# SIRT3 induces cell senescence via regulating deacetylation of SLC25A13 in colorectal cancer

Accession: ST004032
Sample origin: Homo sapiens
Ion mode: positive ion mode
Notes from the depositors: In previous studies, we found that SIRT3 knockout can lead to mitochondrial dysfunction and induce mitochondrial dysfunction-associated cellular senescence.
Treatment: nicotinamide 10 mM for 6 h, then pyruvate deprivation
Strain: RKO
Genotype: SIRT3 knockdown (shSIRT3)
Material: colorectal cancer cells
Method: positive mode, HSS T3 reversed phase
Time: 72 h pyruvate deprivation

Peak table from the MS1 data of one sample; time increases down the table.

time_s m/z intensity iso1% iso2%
803 765.521 2.7e5 - -
804 526.429 3.5e6 27 -
804 836.609 5.2e5 - -
804 409.380 5.2e5 - -
804 833.584 4.8e5 - -
804 708.541 4.8e5 - -
804 310.309 3.9e5 - -
804 680.476 3.3e5 - -
804 468.387 2.7e5 - -
805 482.403 3.4e6 31 -
805 297.288 2.1e6 22 -
805 228.231 2.1e6 - -
805 789.606 6.7e5 - -
805 377.324 5.7e5 - -
805 174.127 5.4e5 - -
805 663.448 4.7e5 53 -
805 124.082 3.9e5 - -
805 124.083 2.7e5 - -
805 125.090 3.9e6 - -
805 84.081 3.4e6 - -
805 438.376 3.3e6 25 -
805 161.106 3.1e6 14 -
805 357.298 2.8e6 25 -
805 394.351 2.7e6 23 -
805 84.508 2.1e6 - -
805 358.275 1.9e6 - -
805 350.324 1.5e6 - -
805 356.350 7.4e5 - -
805 676.487 6.5e5 34 -
805 411.380 4.6e5 - -
805 384.345 3.3e5 - -
805 652.219 3.1e5 - -
805 86.097 3.0e5 - -
805 760.652 2.9e5 - -
805 158.070 2.9e5 - -
805 776.551 2.6e5 - -
806 330.244 2.4e6 - -
806 354.334 1.8e6 - -
806 194.117 1.6e6 - -
806 137.107 1.0e6 - -
806 376.316 5.0e5 - -
806 312.324 4.7e5 - -
808 208.038 4.8e6 - -
808 280.143 4.2e6 - -
808 354.930 3.6e6 - -
808 329.917 3.1e6 - -
808 243.001 2.5e6 - -
808 223.014 2.3e6 - -
808 282.277 2.2e6 - -
808 255.644 2.2e6 - -
808 701.554 2.2e6 - -
808 224.987 2.1e6 - -
808 265.251 2.0e6 - -
808 130.034 1.9e6 - -
808 203.970 1.8e6 - -
808 203.021 1.7e6 - -
808 719.537 1.7e6 - -
808 96.972 1.6e6 - -
808 675.539 1.5e6 - -
808 716.518 1.5e6 - -
808 123.040 1.4e6 - -
808 502.288 1.1e6 - -
808 690.503 1.1e6 - -
808 736.572 1.0e6 - -
808 182.961 7.2e5 - -
808 184.072 5.8e5 - -
809 166.990 4.6e6 - -
809 97.991 4.4e6 - -
809 836.539 4.4e6 51 -
809 330.914 3.8e6 - -
809 163.990 3.7e6 - -
809 198.016 3.5e6 - -
809 112.966 3.1e6 - -
809 446.733 2.9e6 44 -
809 108.517 2.4e6 - -
809 160.983 2.1e6 - -
809 339.287 2.0e6 - -
809 195.019 1.9e6 - -
809 508.337 1.7e6 - -
809 221.011 1.6e6 - -
809 239.236 1.2e6 - -
809 202.508 1.2e6 - -
809 331.283 1.1e6 - -
809 180.044 1.1e6 - -
809 788.539 1.1e6 - -
809 109.515 9.7e5 - -
809 625.516 7.3e5 - -
809 159.989 6.4e5 - -
809 82.053 5.8e5 - -
809 343.284 5.5e5 - -
810 115.964 4.0e6 - -
810 288.129 3.3e6 39 -
810 181.977 2.9e6 - -
810 193.005 2.5e6 - -
810 407.754 2.4e6 77 -
810 117.959 1.7e6 - -
810 200.012 1.3e6 - -
810 420.762 1.2e6 - -
810 234.131 1.2e6 - -
810 131.021 1.1e6 - -
810 136.999 1.0e6 - -
810 379.723 9.9e5 - -
810 195.008 8.9e5 - -
810 406.746 8.0e5 51 -
810 275.121 6.7e5 - -
810 211.003 6.2e5 - -
810 196.992 6.1e5 - -
810 119.013 5.8e5 - -
810 470.235 5.8e5 - -
810 179.014 5.5e5 - -
811 267.616 4.7e6 - -
811 242.033 3.1e6 - -
811 90.008 1.9e6 - -
811 116.524 1.7e6 - -
811 296.145 1.7e6 34 -
811 393.738 1.5e6 48 -
811 179.985 1.2e6 - -
811 369.350 1.1e6 - -
811 168.483 1.0e6 - -
811 392.730 9.4e5 53 -
811 466.246 8.5e5 - -
811 182.977 8.3e5 - -
811 118.065 6.6e5 - -
811 129.535 6.4e5 - -
811 170.978 6.0e5 - -
811 157.005 5.4e5 - -
811 244.996 4.3e5 - -
812 180.989 4.5e6 - -
812 125.529 2.6e6 - -
812 110.016 1.9e6 - -
812 180.021 1.9e6 - -
812 445.733 1.3e6 68 -
812 167.981 1.2e6 - -
812 166.982 1.2e6 - -
812 129.958 1.2e6 - -
812 267.124 1.1e6 - -
812 399.738 9.7e5 - -
812 310.160 9.4e5 - -
812 200.995 9.2e5 - -
812 188.000 8.6e5 - -
812 90.007 8.2e5 - -
812 110.057 8.1e5 - -
812 109.983 6.9e5 - -
812 110.059 6.3e5 - -
812 122.964 4.7e5 - -
812 153.010 2.6e6 - -
812 88.509 2.3e6 - -
812 170.984 2.2e6 - -
812 107.517 1.2e6 - -
812 194.020 1.1e6 - -
812 174.953 1.0e6 - -
812 234.955 7.5e5 - -
812 173.000 6.2e5 - -
812 305.246 5.7e5 - -
812 166.986 3.7e5 - -
813 110.520 4.5e6 - -
813 97.514 4.3e6 - -
813 99.011 1.0e6 - -
813 137.987 1.0e6 - -
813 158.002 7.2e5 - -
813 421.733 4.6e5 - -
813 183.981 4.1e5 - -
813 96.841 3.5e5 - -
813 154.927 3.3e5 - -
814 110.518 4.3e6 - -
814 97.969 2.2e6 - -
814 99.012 1.9e6 - -
814 140.951 1.4e6 - -
814 183.985 9.2e5 - -
814 125.964 8.5e5 - -
814 114.964 7.8e5 - -
814 119.025 7.6e5 - -
814 161.494 4.6e5 - -
814 125.090 4.3e5 - -
814 98.016 2.9e5 - -
815 328.913 3.9e6 - -
815 99.014 3.9e6 - -
815 155.990 3.8e6 15 -
815 111.968 2.1e6 - -
815 77.999 2.0e6 - -
815 287.887 1.2e6 - -
815 175.491 7.2e5 - -
815 96.961 6.5e5 - -
815 197.000 4.9e5 - -
815 194.117 4.9e5 - -
815 197.036 3.3e5 - -
816 155.986 1.4e6 - -
816 81.045 6.3e5 - -
816 370.353 2.9e5 - -
817 171.034 3.0e5 - -
818 90.009 1.8e6 - -
818 304.890 6.8e5 - -
818 89.003 4.1e5 - -
818 222.015 3.9e5 - -
818 313.927 3.8e5 - -
818 312.941 3.4e5 - -
818 213.982 2.9e6 - -
818 110.016 1.9e6 - -
818 110.060 1.0e6 - -
818 197.020 1.0e6 - -
